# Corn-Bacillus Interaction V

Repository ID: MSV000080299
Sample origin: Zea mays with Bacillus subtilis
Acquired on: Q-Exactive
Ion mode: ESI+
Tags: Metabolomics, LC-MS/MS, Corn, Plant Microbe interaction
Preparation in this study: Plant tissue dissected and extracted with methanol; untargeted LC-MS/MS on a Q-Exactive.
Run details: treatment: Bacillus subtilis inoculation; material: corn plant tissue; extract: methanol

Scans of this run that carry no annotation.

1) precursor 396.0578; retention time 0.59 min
237.0281 = 100
219.0176 = 84
98.9755 = 28
233.0266 = 22
128.9876 = 16
163.0412 = 15
266.0378 = 12
368.0730 = 12
146.9981 = 12
242.0376 = 11
224.0276 = 11
231.0508 = 11
116.9870 = 11
189.0097 = 10
252.0211 = 9
84.9603 = 9
170.9978 = 8
302.0373 = 6
150.0561 = 6
110.9762 = 5
177.0090 = 5
350.0602 = 5

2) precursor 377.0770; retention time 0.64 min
309.0850 = 100
180.0290 = 55
291.0747 = 45
158.9966 = 26
152.0363 = 18
177.0094 = 17
310.0944 = 15
219.0211 = 15
198.0423 = 14
237.0318 = 14
125.0246 = 13
85.0292 = 12
98.9763 = 12
173.0148 = 12
351.1027 = 11
189.0454 = 11
150.0568 = 6
116.9871 = 6
140.0708 = 6
191.0245 = 5
181.0347 = 4
189.0295 = 3

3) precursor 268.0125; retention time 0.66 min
263.0071 = 100
173.0121 = 72
244.9967 = 72
219.0177 = 65
130.9818 = 43
186.9913 = 42
201.0069 = 40
155.0016 = 36
180.0114 = 26
205.0019 = 26
237.0283 = 17
116.9660 = 17
175.0300 = 17
196.9923 = 16
226.0558 = 13
182.9992 = 13
164.0165 = 12
250.9662 = 12
158.9966 = 11
136.0617 = 11
246.0009 = 9
191.0230 = 9

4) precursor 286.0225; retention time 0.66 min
263.0072 = 100
244.9967 = 70
219.0177 = 43
173.0122 = 33
186.9914 = 26
201.0070 = 24
155.0015 = 17
205.0019 = 12
267.1417 = 12
237.0284 = 11
264.0106 = 10
175.0280 = 9
130.9836 = 9
182.9965 = 9
246.0010 = 8
158.9967 = 7
226.9901 = 6
164.0342 = 6
168.9832 = 5
191.0230 = 5
157.0169 = 4
281.0224 = 4

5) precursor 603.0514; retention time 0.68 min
263.0072 = 100
244.9968 = 63
219.0178 = 62
201.0070 = 41
415.0185 = 35
186.9915 = 14
237.0283 = 13
173.0146 = 11
175.0282 = 11
264.0106 = 10
205.0026 = 7
155.0020 = 7
182.9964 = 7
226.9865 = 7
416.0200 = 7
433.0291 = 6
371.0291 = 6
157.0193 = 6
246.0039 = 5
220.0244 = 5
262.9817 = 5
281.0222 = 5

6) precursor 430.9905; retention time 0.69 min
263.0075 = 100
178.0499 = 99
216.9792 = 63
219.0177 = 62
244.9972 = 62
252.0502 = 56
172.9900 = 50
201.0098 = 47
104.9633 = 43
170.9744 = 40
266.9986 = 24
122.9753 = 24
198.9711 = 23
105.0710 = 23
122.0979 = 23
188.9874 = 22
310.9897 = 21
90.9484 = 20
234.9922 = 13
132.9588 = 13
158.9763 = 12
296.9722 = 11

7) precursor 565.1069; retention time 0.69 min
309.0851 = 100
291.0748 = 51
351.0968 = 35
333.0857 = 31
158.9967 = 19
377.0754 = 17
173.0119 = 14
177.0098 = 12
219.0178 = 11
237.0286 = 10
310.0890 = 9
292.0828 = 8
191.0256 = 8
98.9765 = 6
352.1060 = 6
189.0457 = 6
116.9870 = 6
201.0091 = 3
334.0921 = 3
131.0026 = 3
112.9919 = 2

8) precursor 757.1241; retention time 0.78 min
280.0123 = 100
298.0230 = 51
256.0127 = 50
265.9974 = 47
240.0177 = 38
457.0185 = 34
226.0022 = 31
244.0132 = 28
258.0290 = 24
268.0131 = 22
322.0239 = 22
401.0383 = 20
238.0020 = 19
247.9872 = 19
284.0077 = 18
417.0318 = 15
475.0389 = 15
296.0127 = 15
338.0239 = 15
399.0207 = 14
577.0718 = 14
254.0005 = 13

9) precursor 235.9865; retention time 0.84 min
84.9599 = 100
164.0167 = 29
102.9703 = 23
147.0441 = 20
177.0544 = 12
120.9811 = 10
213.9227 = 8
226.0025 = 8
136.0233 = 7
228.0393 = 6
105.0710 = 5
162.0265 = 4
163.0411 = 4
149.0614 = 4
179.1078 = 4
148.0483 = 2

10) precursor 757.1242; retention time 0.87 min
280.0125 = 100
298.0227 = 54
265.9966 = 51
256.0128 = 47
457.0185 = 40
240.0177 = 37
226.0023 = 37
268.0129 = 31
258.0281 = 25
244.0168 = 23
238.0058 = 22
401.0363 = 20
247.9863 = 20
475.0294 = 18
322.0222 = 18
198.0105 = 17
359.0186 = 17
417.0226 = 16
577.0596 = 16
262.0065 = 15
399.0210 = 13
338.0182 = 13

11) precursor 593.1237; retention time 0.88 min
382.0746 = 100
185.0420 = 64
231.0475 = 38
203.0528 = 17
383.0783 = 17
147.0315 = 4
365.0754 = 3
202.0139 = 3
186.0482 = 2

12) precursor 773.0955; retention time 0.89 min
195.9693 = 100
252.9660 = 97
234.9899 = 89
225.9796 = 79
413.0045 = 73
241.9741 = 68
277.9739 = 65
253.9737 = 57
295.9889 = 48
235.9641 = 45
269.9690 = 41
374.9993 = 40
158.9763 = 40
167.9745 = 40
251.9584 = 39
216.9794 = 36
414.0072 = 34
223.9644 = 34
398.0245 = 31
347.0023 = 30
265.9789 = 29
430.9892 = 27

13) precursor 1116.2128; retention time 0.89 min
280.0123 = 100
298.0233 = 55
577.0605 = 55
265.9972 = 46
256.0127 = 44
457.0185 = 37
240.0175 = 30
268.0124 = 25
475.0307 = 24
401.0286 = 24
226.0020 = 23
322.0241 = 23
359.0257 = 22
247.9907 = 19
258.0315 = 18
417.0309 = 17
578.0762 = 16
244.0169 = 14
281.0210 = 14
296.0111 = 14
399.0222 = 14
340.0368 = 10

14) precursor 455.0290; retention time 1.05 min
163.0390 = 100
294.0943 = 87
171.0654 = 31
237.0110 = 14
275.9756 = 12
164.0446 = 11
234.9719 = 10
157.0516 = 9
252.9831 = 8
135.0456 = 8
295.1009 = 7
411.0671 = 7
302.9978 = 7
429.0761 = 6
145.0291 = 5
111.0453 = 4
234.9930 = 4
363.0206 = 4
409.0235 = 4
255.0207 = 4
362.0125 = 3
330.9933 = 3

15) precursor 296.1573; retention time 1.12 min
296.1575 = 100
136.0618 = 91
232.9281 = 48
250.9385 = 34
256.9127 = 15
136.0407 = 12
84.9607 = 11
204.9363 = 10
86.0972 = 10
214.9205 = 5
274.9205 = 5
228.9158 = 5
158.9289 = 5
200.9209 = 4
244.8880 = 4
176.9398 = 4
186.9252 = 3
222.9475 = 3
218.9310 = 3
187.0472 = 2
107.1148 = 2
150.0560 = 2

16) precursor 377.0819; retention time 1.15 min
180.0291 = 100
377.0857 = 56
233.0306 = 46
215.0529 = 30
198.0431 = 28
163.0411 = 27
152.0364 = 26
147.0459 = 22
185.0239 = 20
169.0278 = 8
169.0713 = 4
232.9298 = 4
86.9504 = 4
84.9461 = 4

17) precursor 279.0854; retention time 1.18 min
279.0886 = 100
149.0251 = 49
81.0708 = 34
109.1024 = 30
200.9217 = 30
218.9323 = 29
95.0865 = 29
228.9175 = 28
219.0601 = 27
84.9606 = 14
237.9117 = 13
234.9642 = 13
216.9536 = 13
256.9104 = 12
123.1180 = 8
163.0406 = 7
91.0546 = 7
102.9717 = 7

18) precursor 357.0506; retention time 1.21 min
237.0285 = 100
219.0179 = 88
329.0544 = 67
147.0459 = 58
311.0483 = 22
98.9765 = 19
163.0401 = 17
90.9773 = 10
220.9379 = 9
263.0267 = 9
164.0440 = 8
143.0028 = 7
119.0508 = 7
268.9964 = 7
201.0098 = 7
238.0352 = 6
232.9959 = 6
189.0101 = 6
140.0689 = 5
148.0488 = 5
185.0146 = 5

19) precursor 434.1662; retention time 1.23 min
272.1126 = 100
150.0551 = 25
218.0845 = 22
132.0461 = 18
273.1210 = 10
149.0252 = 9
254.1058 = 9
120.0455 = 8
272.0859 = 6
236.0944 = 5
281.0360 = 4
239.0253 = 4
155.0719 = 3
140.0694 = 3
200.0732 = 3
219.0855 = 3
117.0569 = 3
85.0292 = 3
161.0795 = 2
122.0607 = 2
154.9156 = 2
86.0971 = 2

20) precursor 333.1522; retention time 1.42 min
333.1518 = 100
86.0966 = 15
309.9048 = 3
84.9602 = 2
86.0927 = 2
91.8878 = 2

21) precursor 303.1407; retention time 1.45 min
303.1400 = 100
142.0883 = 19
86.0972 = 17
219.0207 = 13
240.0194 = 7
185.1668 = 7
184.0986 = 6
179.0244 = 5
173.0139 = 5
85.0292 = 5
253.8824 = 5
84.9606 = 5
249.0310 = 4
191.0242 = 4
286.1421 = 4
258.0309 = 4
187.1467 = 3
161.0144 = 3
172.9585 = 3
185.0944 = 3
114.8839 = 3
90.9774 = 3

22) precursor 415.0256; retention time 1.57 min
163.0390 = 100
132.9872 = 70
234.9829 = 22
119.0093 = 19
164.0448 = 12
225.0168 = 11
155.0095 = 6
135.0458 = 5
119.0015 = 5
86.0971 = 4
223.0196 = 4
162.9984 = 4
283.0234 = 3
145.0305 = 3
103.0140 = 3
338.8598 = 3
343.3978 = 3
77.9160 = 3

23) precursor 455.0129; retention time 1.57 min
255.0171 = 100
237.0070 = 84
273.0280 = 67
163.0390 = 52
274.0339 = 10
339.0424 = 7
218.9994 = 7
321.0329 = 6
256.0239 = 6
211.0305 = 5
164.0442 = 4
431.6667 = 4

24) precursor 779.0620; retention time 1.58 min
237.0069 = 100
163.0392 = 85
454.9974 = 52
255.0173 = 48
218.9998 = 20
409.0137 = 17
264.9897 = 16
273.0316 = 15
158.9979 = 13
164.0435 = 9
238.0130 = 8
436.9952 = 8
427.0220 = 8
220.9992 = 8
150.9927 = 7
145.0298 = 7
282.9987 = 7
293.0343 = 7
295.0141 = 7
456.0063 = 5
202.9883 = 5
647.5445 = 5

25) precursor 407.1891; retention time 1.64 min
407.1873 = 100
163.0414 = 23
259.1111 = 17
245.1396 = 9
237.0105 = 6
260.1162 = 4
366.0857 = 4
162.0232 = 4
135.0451 = 3
98.0970 = 3
156.1042 = 3
145.0292 = 2
266.0535 = 2
261.8152 = 2
130.0508 = 2
191.0291 = 2
227.9265 = 2
190.1502 = 2

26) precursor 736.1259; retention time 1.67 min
366.0799 = 100
395.1316 = 36
367.0827 = 12
393.1506 = 11
185.0450 = 9
163.0420 = 9
249.1048 = 8
231.0146 = 7
240.0217 = 7
366.0388 = 5
350.0886 = 4
264.0223 = 4
148.0405 = 4
169.0493 = 3
394.1510 = 3
191.0605 = 2
282.0340 = 2
322.0268 = 2
164.0359 = 2
306.0287 = 2

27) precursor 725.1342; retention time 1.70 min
443.0397 = 100
425.0291 = 78
240.0179 = 68
250.0020 = 47
210.0073 = 40
385.0342 = 39
545.0715 = 37
222.0075 = 33
224.0231 = 28
231.9917 = 28
84.9598 = 26
485.0506 = 25
403.0456 = 25
264.0178 = 22
228.0218 = 21
444.0424 = 21
238.0062 = 19
194.0124 = 18
426.0331 = 18
268.0169 = 18
258.0282 = 17
298.0227 = 17

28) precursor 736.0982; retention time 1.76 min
575.1735 = 100
240.0176 = 21
147.0439 = 18
322.0291 = 15
340.0346 = 13
576.1777 = 11
572.0554 = 10
280.0165 = 9
413.1281 = 9
298.0272 = 8
391.9979 = 5
575.0906 = 5
264.0206 = 4
366.0826 = 3
258.0316 = 3
222.0112 = 3
282.0324 = 2
224.0260 = 2
185.0432 = 2

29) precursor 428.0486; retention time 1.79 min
240.0180 = 100
280.0114 = 43
298.0229 = 38
322.0301 = 29
258.0310 = 19
340.0378 = 12
224.0261 = 11
84.9605 = 10
222.0105 = 9
267.1233 = 8
264.0206 = 7
242.0370 = 7
147.0453 = 7
140.0696 = 7
86.0967 = 6
112.8440 = 5
92.9403 = 5

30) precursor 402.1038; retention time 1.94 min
177.0547 = 100
145.0284 = 30
178.0501 = 17
196.0604 = 6
178.0589 = 6
117.0335 = 3
146.0318 = 3
150.0549 = 2
179.0518 = 2

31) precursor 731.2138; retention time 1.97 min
178.0498 = 100
196.0604 = 29
194.0447 = 19
166.0499 = 17
179.0533 = 11
150.0550 = 10
212.0553 = 7
197.0638 = 3
195.0481 = 2

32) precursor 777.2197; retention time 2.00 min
194.0447 = 100
224.0553 = 94
166.0498 = 89
196.0603 = 60
212.0552 = 38
242.0657 = 22
181.0368 = 13
225.0591 = 13
195.0482 = 11
167.0533 = 8
197.0638 = 7
153.0544 = 6
123.0440 = 5
137.0471 = 5
110.0599 = 5
138.0551 = 4
213.0588 = 4
95.0491 = 3
243.0691 = 3
122.0599 = 3

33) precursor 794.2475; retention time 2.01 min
224.0554 = 100
196.0604 = 58
242.0658 = 56
194.0448 = 19
166.0499 = 17
225.0591 = 13
212.0553 = 12
181.0369 = 11
243.0690 = 7
197.0639 = 6
153.0544 = 4
137.0471 = 3
447.3462 = 2
85.0284 = 2
195.0483 = 2

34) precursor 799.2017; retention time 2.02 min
426.1007 = 100
185.0421 = 78
231.0475 = 47
427.1038 = 21
203.0525 = 17
396.0903 = 16
191.0551 = 14
186.0455 = 5
209.9848 = 5
266.9818 = 4
232.0507 = 4
218.0422 = 4
409.0982 = 3
291.9890 = 3
397.0932 = 3
166.0499 = 3
169.0470 = 3
428.1064 = 3
246.0372 = 3
239.9956 = 3
249.9798 = 3
190.0473 = 2

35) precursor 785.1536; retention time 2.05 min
294.0279 = 100
254.0333 = 75
312.0387 = 72
240.0181 = 65
280.0125 = 65
270.0285 = 65
485.0501 = 60
272.0443 = 57
258.0284 = 50
185.0422 = 50
282.0278 = 49
429.0600 = 42
177.0546 = 38
262.0016 = 37
387.0498 = 35
252.0220 = 30
277.9966 = 28
84.9598 = 28
226.0396 = 23
166.0499 = 22
268.0127 = 22
228.0187 = 21

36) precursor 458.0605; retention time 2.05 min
254.0335 = 100
294.0280 = 91
272.0440 = 81
312.0384 = 80
270.0281 = 58
288.0384 = 18
310.0231 = 16
98.9753 = 16
295.0316 = 16
84.9597 = 15
255.0413 = 14
292.0128 = 14
252.0182 = 13
219.0212 = 13
237.0279 = 12
226.0390 = 12
282.0331 = 12
313.0422 = 12
273.0477 = 12
162.9914 = 12
116.9859 = 11
144.9810 = 10

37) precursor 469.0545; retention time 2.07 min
171.0651 = 100
234.9898 = 63
291.9896 = 54
158.9740 = 39
220.0580 = 33
157.0496 = 26
216.9800 = 24
249.9797 = 22
239.9957 = 21
279.9904 = 19
310.0006 = 18
303.9892 = 16
255.9900 = 15
319.9863 = 14
283.9849 = 14
111.0443 = 14
166.0497 = 13
382.0289 = 13
186.9713 = 13
334.0052 = 12
267.9938 = 11
292.9975 = 11

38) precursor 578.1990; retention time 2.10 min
203.0816 = 100
342.1454 = 24
157.0762 = 23
325.1179 = 14
204.0880 = 12
140.0702 = 9
214.0742 = 7
166.0521 = 5
177.0569 = 5
343.1551 = 5
326.1270 = 5
578.1995 = 4
150.0561 = 4
85.0288 = 4
138.0564 = 3
130.0661 = 3
145.0776 = 2

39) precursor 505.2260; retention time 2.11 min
505.2253 = 100
461.1988 = 16
487.2146 = 13
488.2280 = 4
462.2124 = 3
166.0518 = 3
445.2112 = 2
343.1338 = 1
147.0457 = 1
194.0470 = 1
97.0294 = 1
465.0759 = 1
343.1770 = 1
401.3931 = 1
203.0553 = 1
198.1627 = 1
185.0450 = 1
125.1406 = 1
117.8751 = 1
86.0976 = 1
89.0604 = 1
140.0687 = 1

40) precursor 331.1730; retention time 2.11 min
268.0125 = 100
331.1718 = 78
250.0021 = 50
84.9598 = 48
286.0230 = 34
208.9998 = 29
224.0231 = 26
227.0103 = 23
116.1070 = 22
240.0180 = 11
236.0031 = 10
198.0071 = 10
194.0123 = 9
102.9703 = 9
269.0165 = 8
212.0262 = 7
258.0281 = 7
248.0033 = 7
242.0334 = 7
304.0332 = 6
263.9979 = 6
251.0062 = 5

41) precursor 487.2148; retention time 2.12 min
487.2150 = 100
465.0721 = 18
447.0621 = 12
216.0268 = 12
254.0278 = 7
198.0347 = 6
391.0778 = 6
317.0768 = 5
84.9606 = 4
166.0518 = 4
86.0973 = 4
373.0652 = 3
199.0433 = 2
325.1663 = 2
255.0330 = 2
466.0825 = 2
448.0695 = 2
200.0536 = 1
345.0715 = 1
140.0712 = 1
113.0605 = 1
226.0312 = 1

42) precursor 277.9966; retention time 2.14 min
84.9598 = 100
102.9702 = 22
86.0965 = 22
120.9808 = 10
277.9966 = 3
240.0178 = 3
149.0254 = 3
228.0178 = 2
258.0324 = 2
248.0528 = 2

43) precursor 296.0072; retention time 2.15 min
84.9598 = 100
256.0195 = 49
200.0298 = 22
296.0070 = 22
102.9703 = 22
274.0297 = 12
232.9281 = 12
277.9970 = 12
120.9809 = 8
250.9387 = 8
201.0403 = 6
246.0351 = 6
241.0029 = 4
240.0184 = 4
204.9363 = 3
254.0293 = 3
258.0325 = 3
222.9946 = 3
255.9944 = 3
198.0369 = 2
95.0500 = 2
268.0155 = 2

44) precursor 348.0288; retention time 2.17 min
209.9848 = 100
255.9901 = 50
239.9957 = 46
181.9900 = 44
265.9746 = 35
237.9795 = 26
221.9853 = 24
307.0000 = 22
151.9795 = 19
212.0012 = 18
325.0123 = 13
283.9842 = 12
212.9849 = 11
285.9897 = 11
268.0124 = 11
210.9876 = 11
225.9831 = 9
164.0361 = 8
162.0093 = 8
227.9985 = 8
200.0031 = 7
250.0063 = 7

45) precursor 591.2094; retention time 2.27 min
591.2064 = 100
267.1201 = 59
232.0706 = 44
429.1737 = 36
351.1054 = 31
365.1201 = 19
299.0538 = 17
85.0286 = 16
175.0390 = 10
219.0664 = 9
268.1272 = 8
430.1741 = 8
233.0789 = 7
327.0552 = 6
352.1161 = 6
366.1290 = 5
269.0472 = 3
447.0982 = 3
429.1042 = 3
323.0572 = 3
395.0809 = 3
381.0688 = 3

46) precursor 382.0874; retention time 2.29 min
134.0602 = 100
382.0908 = 47
220.0584 = 24
127.0395 = 20
85.0292 = 15
135.0651 = 11
109.0294 = 6
136.0409 = 6
338.2124 = 5
97.0292 = 5
336.1117 = 5
105.0188 = 4
178.0518 = 4
148.0407 = 4
81.0342 = 4
136.0639 = 4
299.0586 = 4
185.0241 = 4
163.0406 = 4
140.0688 = 3
210.0241 = 3
129.1035 = 3

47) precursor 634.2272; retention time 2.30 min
209.0809 = 100
149.0599 = 33
177.0547 = 33
181.0887 = 26
216.0633 = 24
210.0858 = 11
198.0558 = 10
121.0662 = 10
473.1519 = 10
93.0346 = 9
153.0933 = 9
160.0777 = 7
106.0422 = 4
125.0609 = 2
178.0600 = 2
334.8038 = 2
620.7782 = 2

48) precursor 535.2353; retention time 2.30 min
287.0547 = 100
179.0486 = 45
535.2366 = 37
308.0905 = 28
162.0223 = 23
76.0217 = 19
288.0581 = 18
211.1329 = 13
233.0591 = 12
503.2106 = 12
193.1225 = 11
431.1894 = 8
144.0133 = 7
194.0481 = 7
81.0344 = 6
89.0608 = 6
166.0521 = 6
177.0355 = 5
130.0514 = 5
178.0520 = 5
196.0629 = 5
133.0869 = 5

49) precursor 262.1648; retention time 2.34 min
84.9599 = 100
186.1490 = 41
102.9703 = 23
168.1385 = 18
120.9811 = 9
187.1530 = 7
166.0505 = 7
85.0294 = 6
178.0530 = 4
209.9880 = 3

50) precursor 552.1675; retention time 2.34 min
166.0500 = 100
154.0500 = 84
178.0500 = 58
167.0558 = 40
133.0288 = 29
165.0551 = 23
167.0724 = 15
177.0353 = 14
194.0472 = 14
161.0623 = 13
135.0452 = 7
150.0562 = 7
179.0548 = 6
107.0501 = 6
136.0405 = 6
136.0772 = 6
137.0611 = 5
133.0658 = 5
195.0516 = 5
127.0401 = 5
163.0402 = 5
338.6911 = 5

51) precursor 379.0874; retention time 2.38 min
169.0472 = 100
141.0522 = 59
97.0261 = 56
95.0104 = 52
113.0210 = 49
157.0473 = 47
96.0182 = 46
125.0210 = 37
127.0367 = 33
379.0880 = 22
128.0446 = 21
83.0105 = 17
139.0367 = 15
114.0292 = 13
216.0269 = 11
158.0553 = 11
186.0500 = 10
170.0507 = 10
107.0104 = 9
155.0316 = 8
156.0396 = 8
110.0339 = 8

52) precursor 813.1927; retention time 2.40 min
395.0612 = 100
396.0657 = 20
426.0898 = 14
247.0208 = 4
322.8392 = 4
789.6697 = 4
174.0314 = 3
172.0142 = 3
153.8562 = 3
166.0511 = 3
173.9644 = 3

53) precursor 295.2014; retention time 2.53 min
295.2013 = 100
232.9283 = 21
277.1904 = 16
274.0301 = 16
250.9387 = 15
272.0391 = 6
204.9332 = 6
246.0394 = 5
84.9599 = 4
88.9535 = 4
260.1683 = 3
226.0337 = 3
222.9479 = 3
103.0764 = 3
176.9411 = 3
263.0344 = 3
200.0320 = 3
214.9207 = 2
81.0707 = 2
232.1726 = 2
150.0928 = 2
195.1154 = 2

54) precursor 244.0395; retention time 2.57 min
198.0076 = 100
179.9971 = 23
216.0218 = 16
166.0525 = 5
197.0152 = 5
199.0142 = 5
86.0974 = 4
221.0269 = 2

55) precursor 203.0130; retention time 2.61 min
150.0314 = 100
139.9823 = 64
141.0260 = 56
84.9598 = 29
162.0075 = 21
127.0300 = 16
159.0377 = 9
116.9671 = 6
105.0707 = 6
143.9983 = 5
86.0971 = 4
163.0013 = 4
118.0243 = 4
138.9873 = 4
111.0452 = 4
81.0706 = 3
102.9709 = 3
119.0866 = 3
128.1486 = 3
147.1184 = 3
85.0293 = 3
179.8699 = 3

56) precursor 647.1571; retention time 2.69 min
647.1583 = 100
331.0998 = 23
140.0694 = 7
338.0450 = 6
377.0224 = 4
424.3297 = 4
339.0548 = 4
86.0973 = 3
515.1533 = 3
133.0875 = 3

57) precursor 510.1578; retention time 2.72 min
302.1015 = 100
330.0968 = 48
303.1048 = 20
403.0332 = 17
471.0889 = 13
331.1007 = 11
348.1109 = 9
385.0226 = 9
302.0697 = 5
299.1142 = 5
242.0853 = 4
347.0826 = 4
404.0448 = 4
380.1011 = 4
270.0802 = 4
361.0294 = 4
304.1114 = 3
330.0611 = 3
85.0292 = 2
200.0332 = 2

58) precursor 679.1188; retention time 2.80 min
403.0337 = 100
385.0228 = 58
401.0179 = 32
487.0555 = 29
469.0452 = 21
413.0174 = 21
404.0363 = 21
431.0291 = 18
421.0428 = 16
389.0178 = 15
419.0364 = 12
386.0337 = 11
402.0287 = 11
488.0671 = 8
89.0604 = 8
470.0555 = 8
133.0871 = 6
432.0378 = 6
375.0418 = 6
441.0529 = 4
367.0165 = 4
383.0154 = 4

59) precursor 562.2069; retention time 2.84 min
415.1536 = 100
381.0966 = 72
337.1272 = 71
313.0700 = 63
363.0871 = 43
337.0767 = 36
417.1172 = 31
280.0999 = 26
416.1557 = 25
319.1109 = 24
383.1273 = 23
263.0776 = 23
262.0895 = 23
487.1716 = 23
283.0594 = 19
355.1326 = 19
85.0286 = 18
365.1175 = 15
369.1491 = 15
399.1073 = 14
312.1261 = 14
308.0992 = 13

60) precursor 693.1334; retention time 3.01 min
403.0340 = 100
385.0231 = 57
401.0172 = 35
469.0431 = 20
404.0367 = 19
421.0452 = 16
487.0560 = 16
419.0277 = 15
389.0192 = 14
441.0580 = 9
501.0770 = 9
375.0441 = 9
470.0565 = 9
386.0341 = 8
417.0577 = 8
367.0207 = 8
457.0506 = 8
383.0116 = 7
451.0389 = 4
402.0260 = 4
519.0870 = 4
459.0665 = 4

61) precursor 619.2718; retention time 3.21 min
194.0448 = 100
166.0499 = 84
212.0553 = 67
211.1330 = 52
193.1221 = 21
287.0540 = 15
195.0489 = 14
81.0344 = 11
212.1395 = 10
167.0555 = 7
83.0863 = 7
95.0500 = 7
213.0610 = 6
447.3517 = 3
138.0562 = 3
81.0705 = 3
157.1029 = 3
175.1136 = 3
194.1282 = 2
292.1938 = 2
293.1955 = 2
147.1180 = 2

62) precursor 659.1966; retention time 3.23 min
331.0808 = 100
329.0656 = 20
332.0843 = 17
497.1445 = 13
315.0524 = 4
153.0201 = 3
498.1550 = 3
330.0722 = 2

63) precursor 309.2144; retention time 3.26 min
265.0967 = 100
309.2164 = 82
293.0909 = 35
291.1989 = 9
246.1521 = 8
86.0607 = 5
209.1195 = 5
123.0424 = 5
81.0705 = 4
249.1042 = 4
237.1072 = 4
109.1018 = 4
119.0863 = 4
163.1132 = 4
151.0876 = 4
93.0708 = 4
121.1023 = 4
123.0814 = 3
161.0973 = 3
191.1082 = 3
131.0865 = 3
250.0758 = 3
